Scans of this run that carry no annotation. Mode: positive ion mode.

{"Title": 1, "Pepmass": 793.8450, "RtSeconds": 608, "mz": [164.006, 184.072, 185.073, 287.322, 508.543, 509.546, 510.543, 649.518, 709.402, 725.557], "intensity": [12, 57, 7, 6, 100, 18, 10, 7, 7, 14]}

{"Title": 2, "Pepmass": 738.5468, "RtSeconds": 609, "mz": [120.966, 164.008, 184.073, 185.074, 186.074, 597.481, 599.497, 695.458, 736.551, 738.549], "intensity": [6, 21, 100, 17, 7, 7, 10, 6, 6, 59]}

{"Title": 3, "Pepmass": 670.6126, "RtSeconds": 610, "mz": [133.106, 165.116, 166.098, 258.278, 261.222, 333.205, 389.232, 667.404, 668.615, 670.613], "intensity": [22, 24, 48, 25, 23, 26, 32, 27, 39, 100]}

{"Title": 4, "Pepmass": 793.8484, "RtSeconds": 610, "mz": [146.979, 164.012, 184.073, 185.074, 508.544, 509.545, 510.554, 725.549, 733.506, 791.571], "intensity": [11, 9, 42, 10, 100, 33, 23, 9, 8, 9]}

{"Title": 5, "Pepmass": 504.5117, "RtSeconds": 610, "mz": [252.231, 256.297, 270.316, 284.294, 410.407, 443.419, 458.221, 502.436, 502.524, 504.512], "intensity": [14, 17, 29, 21, 13, 13, 16, 18, 25, 100]}

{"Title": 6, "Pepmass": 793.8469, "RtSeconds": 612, "mz": [164.006, 184.073, 286.303, 508.542, 509.548, 510.561, 522.602, 725.558, 733.501, 790.528], "intensity": [11, 38, 10, 100, 52, 16, 8, 12, 8, 10]}

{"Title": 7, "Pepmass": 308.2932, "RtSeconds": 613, "mz": [159.095, 165.114, 169.084, 188.115, 196.083, 199.095, 207.181, 208.138, 269.143, 308.293], "intensity": [13, 27, 10, 12, 10, 10, 10, 10, 10, 100]}

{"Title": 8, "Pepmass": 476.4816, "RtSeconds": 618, "mz": [93.072, 126.015, 151.146, 185.182, 208.173, 240.228, 256.268, 435.364, 435.443, 476.480], "intensity": [15, 12, 13, 13, 13, 12, 20, 23, 16, 100]}

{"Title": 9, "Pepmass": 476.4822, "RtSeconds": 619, "mz": [133.090, 139.152, 167.077, 236.243, 254.271, 256.261, 419.271, 431.311, 433.330, 476.483], "intensity": [13, 11, 14, 13, 10, 13, 17, 12, 11, 100]}

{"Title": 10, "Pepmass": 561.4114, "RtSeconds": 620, "mz": [177.010, 286.316, 441.418, 501.393, 502.394, 503.441, 558.568, 559.466, 559.504, 561.407], "intensity": [35, 55, 30, 40, 100, 62, 45, 86, 42, 88]}

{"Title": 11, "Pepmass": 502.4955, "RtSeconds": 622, "mz": [106.077, 123.113, 132.096, 133.067, 180.193, 193.008, 246.159, 386.386, 459.354, 500.519], "intensity": [24, 23, 22, 26, 27, 24, 28, 28, 24, 100]}

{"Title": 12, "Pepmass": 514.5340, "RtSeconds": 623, "mz": [254.283, 255.283, 258.276, 259.277, 283.317, 286.306, 493.550, 511.563, 512.568, 514.534], "intensity": [8, 6, 8, 6, 11, 7, 9, 100, 47, 11]}

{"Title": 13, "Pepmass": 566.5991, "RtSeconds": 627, "mz": [254.282, 282.316, 283.319, 284.294, 286.307, 504.445, 520.593, 563.463, 564.469, 564.638], "intensity": [31, 100, 49, 35, 64, 45, 44, 35, 55, 33]}

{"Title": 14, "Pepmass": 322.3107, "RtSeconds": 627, "mz": [62.090, 109.107, 110.059, 120.985, 148.090, 151.110, 254.094, 295.146, 320.178, 322.310], "intensity": [6, 7, 7, 6, 6, 6, 6, 6, 13, 100]}

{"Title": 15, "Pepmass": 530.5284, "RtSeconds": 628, "mz": [118.082, 130.032, 225.216, 241.219, 253.274, 263.244, 528.550, 528.642, 528.674, 530.528], "intensity": [6, 6, 6, 6, 6, 6, 36, 6, 6, 100]}

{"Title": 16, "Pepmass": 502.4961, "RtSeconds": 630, "mz": [97.102, 119.084, 125.100, 171.125, 178.099, 311.314, 450.471, 500.426, 500.517, 502.495], "intensity": [27, 23, 29, 26, 28, 27, 24, 26, 100, 98]}

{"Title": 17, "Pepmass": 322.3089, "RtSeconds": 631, "mz": [126.096, 153.086, 178.083, 187.078, 242.115, 252.111, 263.109, 307.137, 320.302, 322.312], "intensity": [12, 11, 11, 12, 11, 14, 11, 11, 10, 100]}

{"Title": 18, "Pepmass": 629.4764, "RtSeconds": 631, "mz": [105.068, 122.096, 124.088, 311.177, 317.206, 508.541, 509.546, 510.548, 627.528, 629.475], "intensity": [12, 10, 24, 8, 10, 20, 14, 11, 11, 100]}

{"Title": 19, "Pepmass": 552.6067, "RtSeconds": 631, "mz": [254.282, 264.269, 268.302, 270.282, 282.314, 286.305, 311.291, 492.550, 493.553, 550.628], "intensity": [19, 18, 21, 37, 79, 17, 21, 67, 21, 100]}

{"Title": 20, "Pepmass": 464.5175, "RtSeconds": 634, "mz": [135.120, 153.127, 228.241, 239.077, 243.282, 254.287, 272.106, 424.220, 435.470, 464.519], "intensity": [17, 13, 12, 11, 12, 17, 11, 13, 12, 100]}

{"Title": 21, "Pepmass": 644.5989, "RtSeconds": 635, "mz": [132.101, 134.075, 137.078, 166.095, 209.883, 264.267, 282.273, 509.553, 642.585, 644.594], "intensity": [23, 20, 20, 68, 22, 48, 24, 23, 24, 100]}

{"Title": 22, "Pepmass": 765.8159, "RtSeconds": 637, "mz": [164.007, 184.072, 185.074, 341.308, 480.512, 481.517, 482.522, 508.544, 509.548, 510.567], "intensity": [11, 34, 16, 9, 100, 40, 13, 31, 27, 9]}

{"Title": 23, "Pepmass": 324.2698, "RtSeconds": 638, "mz": [99.029, 107.087, 112.022, 118.073, 152.049, 184.209, 254.290, 268.299, 286.311, 324.270], "intensity": [8, 9, 15, 10, 8, 8, 8, 9, 9, 100]}

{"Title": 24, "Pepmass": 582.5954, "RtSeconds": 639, "mz": [254.280, 268.297, 282.317, 286.307, 300.294, 480.515, 494.566, 520.576, 521.576, 582.596], "intensity": [68, 25, 48, 25, 26, 51, 26, 32, 42, 100]}

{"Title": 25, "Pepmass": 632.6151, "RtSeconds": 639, "mz": [124.087, 125.076, 465.976, 508.537, 629.369, 629.471, 630.373, 630.477, 630.596, 632.612], "intensity": [100, 25, 19, 17, 29, 35, 46, 32, 25, 97]}

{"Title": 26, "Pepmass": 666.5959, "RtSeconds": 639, "mz": [156.137, 157.083, 264.270, 407.281, 438.205, 538.595, 629.377, 663.493, 663.621, 666.596], "intensity": [13, 15, 13, 13, 14, 16, 49, 14, 26, 100]}

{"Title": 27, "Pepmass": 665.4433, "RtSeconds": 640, "mz": [119.086, 138.099, 184.069, 340.990, 510.565, 629.385, 662.659, 662.759, 663.512, 663.550], "intensity": [64, 64, 67, 100, 64, 82, 67, 71, 71, 83]}

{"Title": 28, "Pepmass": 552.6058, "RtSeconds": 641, "mz": [226.257, 254.281, 268.300, 270.279, 282.314, 283.318, 296.329, 311.300, 492.550, 550.629], "intensity": [16, 67, 22, 24, 43, 15, 16, 34, 47, 100]}

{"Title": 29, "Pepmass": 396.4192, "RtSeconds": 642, "mz": [134.103, 143.124, 144.138, 145.138, 238.251, 243.155, 312.328, 394.356, 394.402, 396.420], "intensity": [15, 12, 26, 13, 14, 14, 26, 18, 24, 100]}

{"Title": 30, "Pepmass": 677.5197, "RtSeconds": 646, "mz": [184.075, 256.259, 286.311, 522.588, 674.611, 674.657, 675.519, 675.607, 675.670, 677.516], "intensity": [29, 28, 45, 26, 48, 29, 61, 67, 25, 100]}

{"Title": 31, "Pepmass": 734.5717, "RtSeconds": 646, "mz": [124.090, 164.007, 183.208, 184.072, 258.275, 480.514, 481.518, 489.497, 522.592, 734.569], "intensity": [8, 9, 10, 100, 8, 43, 10, 8, 8, 14]}

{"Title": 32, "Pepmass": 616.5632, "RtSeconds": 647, "mz": [264.265, 315.059, 325.326, 333.068, 335.064, 521.222, 522.229, 523.223, 614.563, 616.562], "intensity": [11, 40, 12, 66, 12, 100, 45, 28, 10, 40]}

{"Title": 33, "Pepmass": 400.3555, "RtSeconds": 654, "mz": [128.063, 133.103, 147.075, 184.072, 233.227, 283.253, 340.358, 353.207, 379.260, 400.355], "intensity": [9, 7, 7, 7, 7, 7, 8, 6, 6, 100]}

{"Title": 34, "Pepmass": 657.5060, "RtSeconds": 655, "mz": [164.015, 185.128, 265.266, 319.219, 596.503, 611.506, 638.608, 639.622, 655.492, 657.507], "intensity": [11, 10, 15, 13, 11, 14, 12, 15, 19, 100]}

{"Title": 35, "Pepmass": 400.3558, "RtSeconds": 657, "mz": [151.075, 177.018, 179.071, 232.159, 240.265, 270.146, 311.282, 333.277, 397.960, 400.356], "intensity": [8, 5, 5, 5, 5, 5, 5, 5, 6, 100]}

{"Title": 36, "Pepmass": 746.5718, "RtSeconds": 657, "mz": [184.071, 247.240, 266.250, 330.283, 522.605, 546.528, 603.534, 604.537, 605.554, 606.555], "intensity": [100, 15, 17, 22, 20, 24, 44, 22, 70, 39]}

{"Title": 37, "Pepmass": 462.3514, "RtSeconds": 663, "mz": [127.037, 157.103, 177.010, 213.173, 269.036, 269.316, 333.172, 349.124, 451.805, 462.352], "intensity": [19, 18, 17, 18, 18, 20, 18, 18, 20, 100]}

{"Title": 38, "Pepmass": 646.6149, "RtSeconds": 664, "mz": [167.089, 252.269, 262.252, 264.267, 265.270, 280.258, 282.278, 643.584, 644.600, 646.623], "intensity": [15, 14, 47, 100, 81, 18, 32, 22, 21, 22]}

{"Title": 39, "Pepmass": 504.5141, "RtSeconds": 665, "mz": [121.064, 124.090, 139.086, 155.020, 222.218, 268.265, 282.283, 460.319, 502.496, 504.515], "intensity": [14, 15, 19, 18, 16, 18, 15, 15, 18, 100]}

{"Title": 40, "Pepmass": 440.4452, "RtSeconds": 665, "mz": [97.103, 129.125, 133.090, 137.129, 156.136, 158.141, 187.837, 273.081, 336.219, 438.499], "intensity": [16, 20, 13, 12, 26, 14, 13, 15, 13, 100]}

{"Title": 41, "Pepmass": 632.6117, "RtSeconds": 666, "mz": [130.073, 266.278, 267.132, 450.462, 466.565, 521.212, 571.477, 630.511, 630.583, 632.614], "intensity": [20, 23, 18, 18, 19, 21, 25, 22, 34, 100]}

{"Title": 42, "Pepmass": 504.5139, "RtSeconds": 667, "mz": [195.113, 220.169, 268.265, 268.304, 287.319, 477.366, 501.351, 501.463, 502.474, 504.514], "intensity": [10, 11, 14, 11, 10, 11, 13, 14, 15, 100]}

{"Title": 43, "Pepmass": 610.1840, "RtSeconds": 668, "mz": [149.045, 221.083, 222.088, 239.092, 267.001, 281.051, 285.011, 299.058, 355.068, 356.069], "intensity": [16, 24, 18, 45, 17, 15, 26, 26, 100, 31]}

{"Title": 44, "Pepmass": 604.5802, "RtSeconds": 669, "mz": [124.088, 159.088, 265.005, 265.280, 284.299, 285.301, 405.295, 545.390, 602.564, 604.583], "intensity": [22, 25, 24, 26, 23, 22, 31, 25, 25, 100]}

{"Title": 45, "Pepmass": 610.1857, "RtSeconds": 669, "mz": [149.045, 221.083, 239.095, 267.000, 281.053, 285.007, 299.062, 355.069, 356.069, 357.065], "intensity": [20, 23, 25, 21, 19, 19, 27, 100, 40, 19]}

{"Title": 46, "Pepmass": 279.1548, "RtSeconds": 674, "mz": [134.059, 139.114, 149.022, 150.055, 151.063, 166.082, 193.066, 196.061, 214.018, 239.092], "intensity": [12, 15, 21, 20, 100, 40, 14, 13, 12, 12]}

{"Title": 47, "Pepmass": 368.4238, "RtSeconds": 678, "mz": [163.092, 178.994, 239.197, 240.049, 268.273, 279.163, 308.170, 324.326, 325.329, 368.421], "intensity": [8, 12, 10, 11, 15, 8, 12, 44, 15, 100]}

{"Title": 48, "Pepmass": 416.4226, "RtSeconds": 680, "mz": [95.088, 96.921, 106.065, 129.093, 277.186, 278.286, 332.229, 414.304, 414.383, 416.424], "intensity": [12, 12, 13, 16, 13, 13, 14, 11, 14, 100]}

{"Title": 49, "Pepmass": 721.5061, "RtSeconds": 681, "mz": [184.075, 466.536, 551.330, 577.513, 607.388, 608.393, 663.453, 664.456, 685.433, 718.818], "intensity": [22, 14, 36, 16, 68, 37, 45, 33, 100, 12]}

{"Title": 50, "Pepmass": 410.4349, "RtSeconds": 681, "mz": [126.131, 147.082, 158.152, 190.122, 310.332, 312.328, 344.224, 385.717, 408.417, 410.435], "intensity": [13, 13, 85, 16, 13, 13, 12, 14, 27, 100]}

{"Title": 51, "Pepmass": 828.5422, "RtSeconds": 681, "mz": [124.087, 163.098, 165.112, 166.097, 167.098], "intensity": [12, 2, 7, 100, 12]}

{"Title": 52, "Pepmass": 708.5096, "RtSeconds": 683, "mz": [184.073, 551.328, 552.328, 553.332, 607.390, 608.397, 609.397, 663.450, 664.452, 705.568], "intensity": [31, 65, 25, 22, 100, 53, 27, 71, 61, 22]}

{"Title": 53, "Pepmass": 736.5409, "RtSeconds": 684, "mz": [184.072, 185.079, 308.340, 490.543, 497.263, 551.327, 607.382, 663.450, 733.598, 733.834], "intensity": [100, 14, 16, 17, 13, 13, 40, 24, 22, 15]}

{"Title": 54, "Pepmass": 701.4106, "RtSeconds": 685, "mz": [123.120, 166.084, 167.098, 184.072, 185.077, 339.293, 562.503, 685.444, 686.458, 701.412], "intensity": [8, 7, 8, 74, 11, 7, 7, 7, 7, 100]}

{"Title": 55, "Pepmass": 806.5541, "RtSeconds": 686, "mz": [101.072, 142.124, 143.082, 144.113, 145.073, 145.131, 146.119, 147.092, 148.086, 184.074], "intensity": [7, 9, 26, 100, 12, 14, 10, 12, 9, 14]}

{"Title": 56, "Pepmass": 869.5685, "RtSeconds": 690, "mz": [150.064, 165.114, 203.083, 204.118, 206.129, 207.087, 207.123, 208.111, 209.103, 210.113], "intensity": [9, 15, 12, 15, 11, 9, 100, 47, 32, 14]}

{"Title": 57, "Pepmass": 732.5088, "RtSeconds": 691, "mz": [184.073, 218.908, 432.452, 608.379, 686.444, 686.494, 687.442, 688.443, 689.453, 730.557], "intensity": [88, 16, 19, 20, 22, 16, 72, 100, 36, 17]}

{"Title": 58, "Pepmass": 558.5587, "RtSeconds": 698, "mz": [113.064, 124.088, 175.032, 211.091, 277.223, 291.187, 310.319, 556.492, 556.583, 558.563], "intensity": [10, 17, 13, 11, 12, 11, 11, 12, 32, 100]}

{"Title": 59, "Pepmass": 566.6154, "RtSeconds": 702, "mz": [254.283, 282.312, 283.321, 286.314, 311.290, 511.563, 520.582, 521.582, 564.648, 566.617], "intensity": [12, 100, 19, 20, 14, 13, 43, 19, 15, 16]}

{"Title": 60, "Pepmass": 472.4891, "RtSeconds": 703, "mz": [116.073, 129.996, 159.193, 294.156, 299.303, 310.210, 469.545, 470.382, 470.551, 472.491], "intensity": [17, 7, 7, 8, 12, 7, 60, 54, 18, 100]}

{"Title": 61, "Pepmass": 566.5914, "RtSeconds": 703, "mz": [254.284, 268.300, 282.316, 283.319, 284.291, 286.308, 520.583, 521.578, 564.613, 566.590], "intensity": [17, 20, 100, 18, 22, 28, 79, 24, 24, 17]}

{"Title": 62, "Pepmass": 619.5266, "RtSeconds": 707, "mz": [125.068, 164.111, 173.093, 191.169, 264.265, 466.546, 600.632, 617.493, 617.673, 619.528], "intensity": [13, 12, 11, 11, 16, 10, 10, 21, 11, 100]}

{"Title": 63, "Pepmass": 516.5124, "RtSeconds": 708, "mz": [119.088, 245.033, 254.246, 264.264, 377.172, 434.157, 513.572, 514.535, 514.619, 516.511], "intensity": [9, 7, 16, 8, 7, 8, 12, 100, 8, 9]}

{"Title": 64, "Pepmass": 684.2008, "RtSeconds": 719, "mz": [221.082, 295.102, 341.012, 355.067, 356.071, 359.029, 429.086, 430.088, 431.088, 615.496], "intensity": [53, 26, 27, 100, 27, 57, 75, 41, 25, 50]}

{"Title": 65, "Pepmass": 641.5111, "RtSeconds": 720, "mz": [99.088, 108.087, 140.071, 221.155, 264.267, 379.429, 419.344, 510.555, 574.520, 641.511], "intensity": [20, 21, 21, 21, 22, 20, 23, 38, 30, 100]}

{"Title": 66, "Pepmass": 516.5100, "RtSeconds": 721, "mz": [204.128, 270.313, 280.263, 311.166, 453.204, 513.573, 514.484, 514.534, 514.589, 516.513], "intensity": [14, 18, 12, 13, 12, 35, 14, 100, 22, 36]}

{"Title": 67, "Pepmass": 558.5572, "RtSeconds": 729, "mz": [124.088, 219.020, 247.241, 516.507, 517.519, 517.600, 540.133, 556.560, 556.591, 558.557], "intensity": [18, 11, 10, 12, 15, 11, 10, 11, 21, 100]}

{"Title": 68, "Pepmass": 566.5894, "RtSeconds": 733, "mz": [149.024, 254.283, 282.316, 283.318, 284.295, 510.562, 520.581, 521.585, 564.604, 564.633], "intensity": [13, 20, 100, 22, 14, 20, 82, 48, 14, 16]}

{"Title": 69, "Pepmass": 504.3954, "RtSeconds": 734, "mz": [121.103, 137.132, 149.133, 163.148, 189.159, 231.210, 240.266, 268.301, 445.362, 466.405], "intensity": [56, 51, 60, 70, 51, 51, 100, 75, 44, 47]}

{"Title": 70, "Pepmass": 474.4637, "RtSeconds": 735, "mz": [176.066, 217.071, 231.127, 258.277, 286.306, 417.352, 427.353, 429.315, 439.341, 472.487], "intensity": [12, 16, 14, 12, 13, 12, 12, 12, 13, 100]}

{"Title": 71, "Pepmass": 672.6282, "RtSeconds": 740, "mz": [124.088, 137.068, 157.073, 268.185, 375.105, 494.601, 538.585, 670.436, 670.632, 672.629], "intensity": [11, 10, 13, 11, 11, 12, 16, 10, 12, 100]}

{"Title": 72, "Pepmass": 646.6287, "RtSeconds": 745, "mz": [201.128, 252.267, 264.268, 284.295, 536.568, 588.521, 628.633, 639.531, 643.556, 646.634], "intensity": [10, 21, 100, 10, 11, 11, 10, 12, 12, 46]}

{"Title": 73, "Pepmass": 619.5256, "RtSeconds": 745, "mz": [124.088, 166.101, 252.270, 264.269, 283.296, 294.142, 306.321, 490.740, 617.477, 619.531], "intensity": [39, 21, 20, 38, 15, 17, 15, 24, 18, 100]}

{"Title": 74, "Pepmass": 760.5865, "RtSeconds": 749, "mz": [184.073, 184.108, 185.077, 259.118, 494.576, 495.563, 510.570, 617.557, 757.661, 760.576], "intensity": [100, 11, 22, 6, 16, 8, 10, 6, 6, 7]}

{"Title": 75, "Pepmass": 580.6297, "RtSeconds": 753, "mz": [254.284, 264.264, 268.305, 282.316, 296.329, 311.288, 492.548, 520.579, 538.582, 578.603], "intensity": [51, 29, 27, 100, 25, 32, 42, 56, 37, 33]}

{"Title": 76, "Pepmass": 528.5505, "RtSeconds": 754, "mz": [111.081, 254.287, 273.296, 282.315, 286.306, 367.452, 525.608, 526.581, 526.610, 528.548], "intensity": [17, 16, 18, 26, 23, 16, 100, 18, 33, 46]}

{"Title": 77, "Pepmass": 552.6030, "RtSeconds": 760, "mz": [254.283, 256.261, 268.298, 282.314, 492.549, 493.554, 494.563, 520.578, 534.555, 550.625], "intensity": [52, 28, 20, 100, 32, 18, 19, 27, 35, 49]}

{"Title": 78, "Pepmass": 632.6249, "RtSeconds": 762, "mz": [113.072, 125.074, 195.146, 216.922, 254.287, 262.251, 264.266, 494.561, 630.538, 630.599], "intensity": [15, 20, 17, 19, 17, 26, 100, 30, 32, 18]}

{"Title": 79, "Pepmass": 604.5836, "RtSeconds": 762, "mz": [125.068, 284.289, 285.296, 313.267, 352.267, 462.503, 494.577, 515.306, 602.555, 604.579], "intensity": [15, 29, 28, 17, 16, 17, 22, 16, 23, 100]}

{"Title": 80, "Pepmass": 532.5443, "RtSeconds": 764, "mz": [109.104, 162.056, 165.096, 226.252, 486.385, 489.365, 530.459, 530.514, 530.554, 532.545], "intensity": [9, 11, 12, 9, 9, 10, 19, 12, 11, 100]}

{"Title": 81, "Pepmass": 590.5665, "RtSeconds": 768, "mz": [286.314, 307.310, 308.293, 309.292, 325.320, 326.325, 353.367, 421.406, 588.535, 590.564], "intensity": [13, 35, 100, 16, 45, 15, 12, 11, 37, 46]}

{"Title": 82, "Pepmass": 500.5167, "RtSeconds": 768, "mz": [217.106, 243.292, 255.288, 268.299, 273.306, 287.312, 413.357, 497.574, 498.577, 500.513], "intensity": [5, 8, 14, 5, 5, 5, 5, 100, 32, 29]}

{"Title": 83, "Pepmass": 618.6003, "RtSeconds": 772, "mz": [109.104, 132.101, 252.269, 350.344, 494.565, 520.568, 600.596, 615.555, 616.590, 618.601], "intensity": [10, 10, 11, 11, 14, 10, 11, 14, 11, 100]}

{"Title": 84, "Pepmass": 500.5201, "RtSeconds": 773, "mz": [244.301, 246.274, 269.320, 272.325, 273.302, 479.538, 480.550, 497.574, 498.577, 500.520], "intensity": [9, 6, 7, 7, 9, 9, 11, 100, 51, 55]}

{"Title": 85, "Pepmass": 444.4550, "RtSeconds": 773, "mz": [132.044, 132.112, 150.099, 166.098, 243.176, 343.229, 385.147, 399.328, 442.337, 444.454], "intensity": [11, 14, 8, 11, 9, 9, 12, 10, 10, 100]}

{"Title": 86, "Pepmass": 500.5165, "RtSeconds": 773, "mz": [182.076, 199.168, 226.258, 284.988, 286.315, 479.537, 496.151, 497.574, 498.577, 500.518], "intensity": [6, 5, 5, 5, 5, 7, 5, 100, 22, 57]}

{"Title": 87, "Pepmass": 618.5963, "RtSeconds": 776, "mz": [97.082, 124.085, 232.086, 255.156, 259.281, 264.262, 494.561, 615.620, 616.571, 618.594], "intensity": [9, 9, 8, 9, 10, 10, 17, 9, 21, 100]}

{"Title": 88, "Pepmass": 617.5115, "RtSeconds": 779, "mz": [207.138, 252.271, 273.064, 278.283, 279.241, 312.289, 614.581, 615.523, 615.565, 617.512], "intensity": [14, 11, 10, 15, 10, 11, 17, 15, 14, 100]}

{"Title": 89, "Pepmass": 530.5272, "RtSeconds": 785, "mz": [150.053, 177.054, 246.155, 311.232, 488.479, 489.473, 512.538, 527.795, 528.546, 530.525], "intensity": [35, 42, 33, 33, 44, 36, 40, 33, 66, 100]}

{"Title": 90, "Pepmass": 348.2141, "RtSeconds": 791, "mz": [125.073, 148.086, 178.082, 195.173, 206.138, 230.138, 231.141, 232.141, 248.147, 309.167], "intensity": [6, 29, 6, 8, 29, 100, 18, 9, 14, 9]}

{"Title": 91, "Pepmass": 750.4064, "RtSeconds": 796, "mz": [125.002, 184.073, 185.076, 606.559, 607.545, 709.379, 710.383, 711.375, 712.391, 746.609], "intensity": [5, 100, 13, 6, 6, 18, 8, 11, 6, 5]}

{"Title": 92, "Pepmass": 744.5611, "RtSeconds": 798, "mz": [123.115, 184.073, 185.071, 337.270, 341.308, 601.517, 603.533, 604.537, 605.554, 606.554], "intensity": [4, 100, 5, 5, 4, 6, 21, 7, 14, 6]}

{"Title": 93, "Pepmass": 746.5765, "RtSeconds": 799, "mz": [168.067, 184.072, 185.073, 341.301, 602.517, 603.533, 604.537, 605.548, 606.547, 607.555], "intensity": [4, 100, 8, 4, 5, 19, 8, 24, 10, 5]}

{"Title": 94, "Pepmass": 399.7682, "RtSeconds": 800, "mz": [163.014, 181.025, 184.073, 264.267, 295.187, 319.192, 331.214, 337.202, 339.221, 340.228], "intensity": [28, 35, 27, 29, 33, 51, 33, 100, 49, 29]}

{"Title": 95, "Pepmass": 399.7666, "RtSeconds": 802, "mz": [184.071, 295.190, 319.192, 321.207, 331.210, 337.202, 338.211, 339.220, 342.220, 370.249], "intensity": [88, 39, 86, 43, 31, 100, 43, 81, 31, 32]}

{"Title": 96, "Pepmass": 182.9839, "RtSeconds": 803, "mz": [96.942, 97.970, 98.972, 99.974, 100.931, 102.933, 113.964, 116.972, 118.943, 126.965], "intensity": [15, 100, 14, 16, 19, 19, 24, 30, 43, 28]}

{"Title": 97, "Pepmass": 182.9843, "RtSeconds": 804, "mz": [97.969, 97.995, 98.897, 98.961, 99.940, 100.935, 113.963, 116.970, 126.965, 128.937], "intensity": [100, 25, 16, 38, 16, 27, 18, 21, 27, 17]}

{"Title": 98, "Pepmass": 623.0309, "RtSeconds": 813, "mz": [218.990, 283.868, 320.816, 380.223, 409.168, 431.931, 437.871, 477.864, 540.000, 623.032], "intensity": [33, 29, 33, 30, 31, 38, 33, 34, 67, 100]}

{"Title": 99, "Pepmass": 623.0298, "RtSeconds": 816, "mz": [167.943, 229.025, 263.246, 295.199, 296.191, 346.236, 379.867, 539.995, 549.193, 623.035], "intensity": [15, 16, 16, 15, 16, 15, 16, 16, 14, 100]}

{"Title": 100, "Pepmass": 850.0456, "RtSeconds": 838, "mz": [249.905, 354.239, 566.977, 626.715, 684.883, 732.124, 735.048, 808.007, 809.001, 817.854], "intensity": [18, 13, 12, 11, 12, 13, 11, 100, 45, 12]}

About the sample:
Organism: Homo sapiens
Acquired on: maXis
Study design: Sputum from cystic fibrosis patients was cultured at different pH values (5 to 8.5) to see how pH changes the sputum metabolome. Each patient sample is compared across the pH series, with uncultured sputum and a control series (Con) also included.
Treatment: culture in medium at set pH
Dose: pH 7.5
Clinical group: cystic fibrosis
Material: cystic fibrosis sputum
Title: WinCF pH Experiment Dec 2015
